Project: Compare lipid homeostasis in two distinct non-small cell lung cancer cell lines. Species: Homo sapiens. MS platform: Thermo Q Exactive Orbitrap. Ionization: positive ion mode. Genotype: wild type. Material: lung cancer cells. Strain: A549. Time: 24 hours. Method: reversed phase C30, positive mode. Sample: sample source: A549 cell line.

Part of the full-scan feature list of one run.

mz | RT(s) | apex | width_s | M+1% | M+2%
297.290 | 1872 | 2.1e5 | 12 | - | -
387.345 | 1872 | 2.0e5 | 73 | - | -
251.062 | 1872 | 2.0e5 | 40 | - | -
814.776 | 1873 | 3.6e5 | 25 | - | -
427.209 | 1873 | 2.5e5 | 25 | - | -
433.330 | 1873 | 2.4e5 | 73 | - | -
697.588 | 1873 | 2.3e5 | 9 | - | -
442.337 | 1875 | 3.6e5 | 20 | - | -
776.684 | 1875 | 2.3e5 | 37 | - | -
518.260 | 1875 | 2.1e5 | 13 | - | -
367.269 | 1876 | 2.4e5 | 55 | - | -
695.695 | 1876 | 2.2e5 | 8 | - | -
660.631 | 1876 | 1.9e5 | 3 | - | -
1027.912 | 1876 | 5.3e5 | 104 | - | -
433.343 | 1876 | 2.1e5 | 84 | - | -
272.185 | 1878 | 3.4e5 | 218 | - | -
1026.955 | 1878 | 3.1e5 | 65 | - | -
344.228 | 1878 | 1.9e5 | 9 | - | -
715.632 | 1878 | 1.9e5 | 15 | - | -
998.922 | 1879 | 2.8e5 | 9 | - | -
326.262 | 1879 | 2.3e5 | 11 | - | -
239.149 | 1879 | 2.3e5 | 37 | - | -
781.693 | 1880 | 2.3e5 | 50 | - | -
492.332 | 1880 | 2.3e5 | 29 | - | -
1056.965 | 1881 | 4.1e5 | 63 | - | -
500.379 | 1881 | 3.4e5 | 31 | - | -
674.591 | 1881 | 2.4e5 | 62 | - | -
812.707 | 1881 | 1.9e5 | 20 | - | -
645.630 | 1881 | 9.4e5 | 4 | - | -
847.655 | 1881 | 2.3e5 | 43 | - | -
1044.954 | 1882 | 3.3e5 | 19 | - | -
709.613 | 1882 | 2.2e5 | 26 | - | -
223.064 | 1882 | 2.1e5 | 14 | - | -
922.703 | 1883 | 2.6e5 | 9 | - | -
331.217 | 1883 | 2.3e5 | 20 | - | -
606.971 | 1883 | 2.3e5 | 14 | - | -
764.678 | 1883 | 2.1e5 | 46 | - | -
366.373 | 1884 | 1.3e6 | 595 | - | -
378.248 | 1884 | 3.4e5 | 48 | - | -
773.731 | 1884 | 3.4e5 | 18 | - | -
